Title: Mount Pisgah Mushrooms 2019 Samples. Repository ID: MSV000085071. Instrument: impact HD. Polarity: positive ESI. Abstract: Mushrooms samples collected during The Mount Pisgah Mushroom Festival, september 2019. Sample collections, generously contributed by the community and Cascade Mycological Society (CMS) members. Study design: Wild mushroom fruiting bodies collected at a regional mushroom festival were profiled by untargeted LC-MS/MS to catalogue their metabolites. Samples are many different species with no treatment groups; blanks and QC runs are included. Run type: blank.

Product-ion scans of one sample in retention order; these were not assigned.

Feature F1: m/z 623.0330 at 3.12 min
mz | INTENSITY
:-: | :-:
289.9306 | 40
291.9264 | 49
331.9445 | 88
351.9511 | 56
353.9462 | 40
393.9629 | 197
413.9711 | 121
415.9667 | 120
455.9831 | 148
457.9789 | 56
475.9898 | 157
477.9856 | 313
540.0039 | 808
541.0054 | 104
558.0151 | 238
623.0323 | 999

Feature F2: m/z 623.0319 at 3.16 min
mz | INTENSITY
:-: | :-:
289.9332 | 37
331.9435 | 96
351.9522 | 57
393.9644 | 159
413.9710 | 98
415.9675 | 111
455.9833 | 137
457.9811 | 38
475.9896 | 163
477.9857 | 289
540.0048 | 754
541.0078 | 81
558.0166 | 214
559.0185 | 36
623.0319 | 999

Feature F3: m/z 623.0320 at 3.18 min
mz | INTENSITY
:-: | :-:
289.9322 | 39
331.9440 | 73
351.9526 | 46
393.9647 | 128
413.9712 | 80
415.9680 | 83
455.9822 | 107
457.9811 | 39
475.9911 | 179
477.9852 | 249
540.0037 | 743
541.0068 | 75
558.0151 | 215
623.0323 | 999

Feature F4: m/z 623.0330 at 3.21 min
mz | INTENSITY
:-: | :-:
290.9156 | 37
331.9446 | 72
351.9524 | 39
393.9644 | 148
413.9709 | 109
415.9658 | 107
455.9823 | 130
457.9820 | 47
475.9896 | 139
477.9853 | 272
540.0035 | 756
541.0078 | 99
558.0139 | 234
623.0312 | 999

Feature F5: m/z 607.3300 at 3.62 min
mz | INTENSITY
:-: | :-:
444.9249 | 39
607.3286 | 999

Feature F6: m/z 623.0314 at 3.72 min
mz | INTENSITY
:-: | :-:
289.9314 | 57
331.9447 | 95
351.9518 | 77
353.9493 | 41
393.9629 | 219
395.9580 | 44
413.9703 | 113
415.9673 | 124
455.9826 | 162
457.9799 | 71
475.9913 | 152
477.9847 | 322
540.0038 | 821
541.0045 | 106
558.0162 | 247
623.0316 | 999

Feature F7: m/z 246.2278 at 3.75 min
mz | INTENSITY
:-: | :-:
70.0319 | 34
71.0356 | 8
85.0705 | 7
88.0449 | 110
102.0621 | 39
103.0651 | 9
106.0582 | 129
107.0609 | 9
120.0571 | 5
128.9973 | 7
163.1269 | 13
184.1826 | 18
202.1992 | 35
228.2155 | 260
229.2193 | 17
230.2213 | 5
246.2278 | 999

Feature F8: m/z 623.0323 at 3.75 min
mz | INTENSITY
:-: | :-:
289.9317 | 45
331.9438 | 80
351.9520 | 44
393.9628 | 159
413.9706 | 110
415.9661 | 94
455.9823 | 129
457.9787 | 52
475.9904 | 119
477.9844 | 305
478.9879 | 41
540.0031 | 809
541.0067 | 85
558.0137 | 259
623.0312 | 999

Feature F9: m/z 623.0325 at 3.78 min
mz | INTENSITY
:-: | :-:
289.9302 | 35
329.9497 | 39
331.9435 | 70
351.9523 | 70
393.9630 | 139
413.9711 | 93
415.9671 | 110
455.9834 | 142
457.9770 | 48
475.9914 | 167
477.9857 | 282
540.0035 | 700
541.0058 | 99
558.0154 | 266
623.0324 | 999

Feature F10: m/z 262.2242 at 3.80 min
mz | INTENSITY
:-: | :-:
74.0282 | 21
88.0455 | 198
89.0485 | 12
118.0604 | 64
122.0565 | 29
130.9763 | 44
182.1692 | 10
200.1848 | 20
214.1995 | 999
215.2015 | 99
216.2046 | 13
244.2136 | 24
262.2235 | 301

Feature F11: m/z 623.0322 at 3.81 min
mz | INTENSITY
:-: | :-:
289.9319 | 54
331.9452 | 82
351.9518 | 58
393.9636 | 156
413.9707 | 111
415.9669 | 95
455.9841 | 128
457.9785 | 44
475.9898 | 158
477.9850 | 280
540.0050 | 768
541.0056 | 96
558.0159 | 222
623.0324 | 999

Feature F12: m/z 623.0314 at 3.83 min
mz | INTENSITY
:-: | :-:
289.9328 | 62
331.9442 | 84
351.9484 | 90
393.9624 | 149
413.9716 | 116
415.9669 | 112
455.9843 | 139
475.9883 | 190
477.9854 | 274
478.9881 | 41
540.0042 | 777
541.0076 | 74
558.0155 | 300
623.0328 | 999

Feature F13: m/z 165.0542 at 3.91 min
mz | INTENSITY
:-: | :-:
82.9484 | 56
84.9288 | 999
103.0252 | 222
120.0568 | 330
121.0578 | 51
124.0604 | 121

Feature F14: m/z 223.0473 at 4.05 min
mz | INTENSITY
:-: | :-:
73.0142 | 52
91.0265 | 35
130.9767 | 11
132.9890 | 33
140.9355 | 14
147.0432 | 14
151.0020 | 62
158.9482 | 17
162.9496 | 15
164.9680 | 13
169.0148 | 71
176.9668 | 16
178.9428 | 28
180.9619 | 14
189.0015 | 37
190.9815 | 883
191.9812 | 120
192.9819 | 103
193.9729 | 18
194.9751 | 20
196.9582 | 39
197.9617 | 14
207.0150 | 804
208.0141 | 130
208.9944 | 999
209.9948 | 165
210.9921 | 87
214.9679 | 19

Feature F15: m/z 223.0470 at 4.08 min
mz | INTENSITY
:-: | :-:
105.0415 | 126
130.9778 | 155
132.9909 | 109
134.9165 | 109
176.9565 | 123
190.9822 | 527
191.9825 | 151
207.0138 | 999
208.9938 | 774

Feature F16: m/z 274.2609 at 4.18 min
mz | INTENSITY
:-: | :-:
70.0308 | 13
88.0450 | 59
102.0626 | 31
106.0574 | 71
130.9780 | 6
212.2212 | 14
230.2323 | 22
231.2359 | 5
256.2490 | 160
257.2526 | 33
274.2608 | 999

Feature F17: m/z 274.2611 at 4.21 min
mz | INTENSITY
:-: | :-:
70.0318 | 36
88.0453 | 129
89.0492 | 10
102.0636 | 49
106.0581 | 99
212.2197 | 17
230.2322 | 29
256.2495 | 192
257.2525 | 42
274.2612 | 999

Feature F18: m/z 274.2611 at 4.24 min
mz | INTENSITY
:-: | :-:
70.0316 | 49
88.0453 | 82
102.0629 | 47
105.0419 | 16
106.0581 | 110
192.9183 | 15
194.9106 | 15
228.2168 | 15
230.2306 | 57
256.2489 | 176
257.2541 | 47
272.2490 | 41
274.2609 | 999

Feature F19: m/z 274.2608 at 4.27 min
mz | INTENSITY
:-: | :-:
88.0459 | 77
102.0627 | 38
106.0590 | 70
130.9781 | 62
131.0594 | 35
159.0929 | 35
179.0861 | 80
212.2205 | 49
220.9935 | 26
230.2286 | 27
231.2361 | 43
235.1555 | 96
254.2323 | 115
255.2396 | 54
256.2486 | 119
274.2595 | 999

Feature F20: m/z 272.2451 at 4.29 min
mz | INTENSITY
:-: | :-:
86.0296 | 52
88.0451 | 56
100.0465 | 149
102.0625 | 43
104.0433 | 30
106.0586 | 30
145.0261 | 23
148.9889 | 28
254.2342 | 999
255.2365 | 186
256.2509 | 83
272.2444 | 261

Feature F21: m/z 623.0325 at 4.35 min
mz | INTENSITY
:-: | :-:
289.9301 | 53
331.9444 | 108
333.9401 | 44
351.9529 | 70
353.9459 | 42
393.9641 | 196
413.9695 | 109
415.9670 | 106
455.9822 | 139
457.9805 | 60
475.9920 | 155
477.9860 | 321
540.0037 | 822
541.0068 | 102
558.0145 | 261
623.0314 | 999

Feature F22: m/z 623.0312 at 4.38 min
mz | INTENSITY
:-: | :-:
289.9324 | 42
331.9458 | 96
351.9507 | 63
393.9652 | 191
413.9706 | 123
415.9660 | 131
455.9825 | 162
457.9782 | 38
475.9894 | 161
477.9863 | 268
540.0040 | 799
541.0071 | 126
558.0153 | 271
623.0325 | 999

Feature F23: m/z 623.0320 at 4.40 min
mz | INTENSITY
:-: | :-:
269.9221 | 38
287.9362 | 40
289.9296 | 48
291.9289 | 39
329.9472 | 38
331.9459 | 71
351.9519 | 59
353.9477 | 38
393.9633 | 170
395.9601 | 40
413.9694 | 96
415.9663 | 102
455.9828 | 158
457.9778 | 41
475.9900 | 167
477.9855 | 281
478.9828 | 39
540.0046 | 802
541.0065 | 120
558.0142 | 252
623.0320 | 999

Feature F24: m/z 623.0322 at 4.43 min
mz | INTENSITY
:-: | :-:
269.9240 | 45
289.9312 | 57
331.9430 | 68
351.9530 | 42
353.9470 | 35
393.9640 | 187
413.9697 | 104
415.9672 | 102
455.9832 | 168
457.9810 | 48
475.9904 | 147
477.9838 | 279
540.0038 | 720
541.0090 | 69
558.0147 | 242
623.0316 | 999

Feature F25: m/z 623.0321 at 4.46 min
mz | INTENSITY
:-: | :-:
289.9300 | 42
331.9427 | 94
351.9503 | 78
353.9485 | 42
393.9631 | 169
413.9715 | 118
415.9669 | 119
455.9822 | 159
457.9787 | 61
475.9874 | 156
477.9843 | 317
478.9815 | 38
540.0038 | 748
541.0041 | 100
558.0135 | 287
559.0140 | 46
623.0310 | 999

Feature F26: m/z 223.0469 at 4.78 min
mz | INTENSITY
:-: | :-:
73.0148 | 120
84.9292 | 67
91.0262 | 32
130.9751 | 44
132.9902 | 98
148.9879 | 27
150.9967 | 74
169.0154 | 78
176.9595 | 39
189.0017 | 40
190.9827 | 703
191.9795 | 58
192.9782 | 64
196.9615 | 39
207.0151 | 636
208.0132 | 142
208.9944 | 999
209.9937 | 157
210.9936 | 88

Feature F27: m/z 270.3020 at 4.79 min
mz | INTENSITY
:-: | :-:
102.0983 | 27
136.0365 | 35
148.9916 | 16
167.0009 | 19
184.1864 | 67
186.2020 | 278
254.2326 | 17
270.3023 | 999

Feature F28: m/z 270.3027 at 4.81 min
mz | INTENSITY
:-: | :-:
83.0535 | 39
102.0642 | 39
130.9777 | 164
133.0786 | 48
136.0357 | 56
148.0644 | 50
148.9903 | 42
158.1691 | 66
176.9901 | 42
186.2012 | 286
187.2055 | 54
270.3016 | 999

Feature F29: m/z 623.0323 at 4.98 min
mz | INTENSITY
:-: | :-:
289.9288 | 39
291.9232 | 36
331.9446 | 103
351.9503 | 93
353.9459 | 42
393.9635 | 194
413.9704 | 129
415.9674 | 122
455.9820 | 140
457.9778 | 51
475.9886 | 195
477.9848 | 349
478.9877 | 42
540.0043 | 760
541.0059 | 111
558.0153 | 305
623.0316 | 999

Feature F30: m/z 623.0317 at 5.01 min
mz | INTENSITY
:-: | :-:
289.9312 | 51
331.9430 | 58
333.9402 | 47
351.9503 | 64
393.9634 | 178
413.9716 | 114
415.9686 | 113
455.9825 | 156
457.9767 | 52
475.9920 | 133
477.9869 | 304
540.0039 | 733
541.0096 | 120
558.0144 | 264
559.0165 | 37
623.0322 | 999
